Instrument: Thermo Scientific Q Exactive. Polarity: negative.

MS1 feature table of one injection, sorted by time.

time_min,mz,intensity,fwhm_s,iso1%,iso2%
2.35,315.254,3.8e5,5,17,-
2.35,182.046,3.4e5,7,10,-
2.35,773.589,3.1e5,7,59,20
2.35,771.573,2.5e5,7,68,-
2.35,138.056,1.4e5,7,-,-
2.35,177.997,1.3e5,5,-,-
2.35,511.473,6.8e4,4,-,-
2.35,351.221,6.4e4,6,-,-
2.35,243.899,5.1e4,13,-,-
2.35,248.093,5.0e4,5,-,-
2.35,761.573,4.6e4,7,-,-
2.35,120.987,4.1e4,10,-,-
2.35,231.124,3.8e4,4,-,-
2.35,301.238,3.8e4,5,-,-
2.36,447.134,2.4e5,5,24,-
2.36,915.598,1.5e5,7,57,-
2.36,529.462,1.4e5,8,36,-
2.36,769.557,1.2e5,7,63,-
2.36,107.050,1.1e5,6,-,-
2.36,119.947,8.1e4,40,-,-
2.36,975.620,6.1e4,7,58,-
2.36,865.599,4.7e4,7,76,-
2.36,94.951,4.1e4,27,-,-
2.36,90.010,3.7e4,39,-,-
2.37,805.578,8.8e4,7,-,-
2.37,271.228,5.2e4,6,-,-
2.37,221.987,5.0e4,6,-,-
2.37,239.202,4.8e4,8,-,-
2.37,171.012,4.5e4,6,-,-
2.37,863.584,4.2e4,8,83,-
2.37,657.559,4.1e4,8,-,-
2.37,803.562,4.0e4,7,73,-
2.38,301.217,2.7e5,8,20,-
2.38,163.040,1.9e5,5,-,-
2.38,599.489,1.4e5,8,-,-
2.38,254.031,7.0e4,5,-,-
2.38,288.619,6.5e4,5,-,-
2.38,122.024,6.2e4,12,-,-
2.38,307.134,4.0e4,3,-,-
2.39,615.448,3.0e5,8,40,7
